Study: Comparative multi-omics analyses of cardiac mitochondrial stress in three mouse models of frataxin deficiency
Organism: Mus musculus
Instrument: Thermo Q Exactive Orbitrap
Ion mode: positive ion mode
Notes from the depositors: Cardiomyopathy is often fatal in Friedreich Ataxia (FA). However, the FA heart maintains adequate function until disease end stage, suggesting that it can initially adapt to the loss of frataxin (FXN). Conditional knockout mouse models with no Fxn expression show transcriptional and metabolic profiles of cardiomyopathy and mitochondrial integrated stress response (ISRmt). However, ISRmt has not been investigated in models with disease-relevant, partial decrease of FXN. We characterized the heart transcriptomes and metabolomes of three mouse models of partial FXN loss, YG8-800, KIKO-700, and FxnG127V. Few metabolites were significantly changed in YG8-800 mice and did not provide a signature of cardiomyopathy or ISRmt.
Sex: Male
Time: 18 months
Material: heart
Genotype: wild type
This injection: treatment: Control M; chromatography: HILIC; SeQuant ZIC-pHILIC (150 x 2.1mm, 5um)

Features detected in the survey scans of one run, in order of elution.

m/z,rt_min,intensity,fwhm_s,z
181.015,0.23,1.4e5,49,-
140.071,0.32,3.9e4,30,-
336.311,0.45,2.9e4,58,-
322.259,0.65,2.6e4,70,-
129.139,0.78,2.6e4,51,-
366.949,0.89,3.3e4,91,-
198.055,1.09,2.7e4,71,-
122.547,1.20,3.4e4,51,-
190.020,1.20,2.5e4,100,-
393.298,1.24,5.4e4,42,-
140.071,1.24,4.2e4,76,-
250.903,1.44,3.1e4,94,-
115.123,1.57,7.5e4,26,-
259.152,1.57,2.5e4,18,-
268.998,1.59,2.1e5,29,-
152.022,1.59,5.0e4,38,-
182.032,1.75,2.5e4,63,-
104.992,1.79,2.6e5,7,-
186.996,1.79,2.0e5,22,-
680.481,1.79,1.7e5,8,1
146.019,1.79,1.4e5,13,-
708.513,1.79,1.4e5,7,1
721.507,1.79,9.3e4,7,1
120.966,1.79,3.1e4,46,-
663.454,1.81,1.2e5,8,1
554.176,1.81,1.0e5,9,1
628.195,1.81,9.3e4,9,1
702.214,1.81,7.1e4,9,1
462.354,1.81,5.8e4,9,-
776.233,1.81,5.4e4,5,-
582.208,1.81,3.7e4,5,-
964.716,1.81,3.0e4,5,1
848.631,1.83,1.6e5,9,1
906.673,1.83,8.1e4,10,1
637.305,1.83,8.0e4,9,-
536.166,1.83,7.5e4,31,1
371.101,1.83,5.0e4,9,-
732.547,1.85,1.8e5,12,1
790.589,1.85,1.7e5,9,1
480.157,1.85,5.3e4,10,-
682.364,1.85,5.1e4,13,-
463.131,1.85,4.1e4,12,-
713.449,1.85,3.8e4,6,-
620.437,1.85,3.7e4,6,-
170.129,1.85,2.5e4,32,-
449.349,1.88,3.4e5,14,1
674.505,1.88,2.5e5,9,1
768.539,1.88,1.9e5,10,1
482.369,1.88,1.5e5,11,1
540.411,1.88,7.5e4,10,-
505.411,1.88,4.9e4,15,-
695.358,1.88,4.4e4,9,-
369.085,1.88,4.3e4,14,-
647.409,1.88,3.7e4,6,-
532.385,1.88,3.6e4,6,-
491.375,1.88,3.4e4,9,-
669.422,1.88,3.4e4,6,-
576.411,1.88,3.2e4,8,-
612.184,1.88,3.1e4,12,-
752.515,1.88,3.1e4,8,-
556.405,1.88,3.1e4,9,-
437.312,1.88,3.0e4,6,-
398.241,1.90,2.0e5,11,-
563.377,1.90,1.2e5,11,1
498.364,1.90,1.2e5,11,1
414.215,1.90,9.6e4,8,-
484.347,1.90,7.8e4,9,-
483.353,1.90,7.5e4,11,-
437.194,1.90,7.2e4,15,-
463.365,1.90,6.5e4,15,-
542.390,1.90,6.0e4,9,-
796.571,1.90,6.0e4,10,1
114.071,1.90,4.2e4,77,-
579.351,1.90,3.9e4,8,-
773.494,1.90,3.7e4,8,-
544.406,1.90,3.5e4,9,-
202.969,1.90,3.0e4,94,-
440.322,1.92,2.8e5,13,1
424.327,1.92,1.8e5,13,1
521.309,1.92,1.2e5,11,-
528.411,1.92,9.5e4,15,1
404.220,1.92,8.7e4,13,-
445.246,1.92,7.9e4,11,-
392.254,1.92,6.3e4,10,-
383.267,1.92,5.7e4,20,-
409.281,1.92,3.9e4,8,-
691.435,1.92,2.6e4,8,-
352.153,1.94,2.4e5,13,1
387.193,1.94,2.3e5,11,1
432.251,1.94,1.6e5,10,1
599.264,1.94,1.0e5,11,1
327.100,1.94,7.7e4,11,-
584.397,1.94,6.4e4,8,-
589.353,1.94,4.6e4,8,-
486.364,1.96,6.6e4,13,-
594.308,1.96,5.2e4,8,-
571.687,1.96,4.9e4,15,3
119.086,1.96,3.8e4,13,-
281.138,1.96,3.5e4,10,-
167.049,1.96,2.9e4,62,-
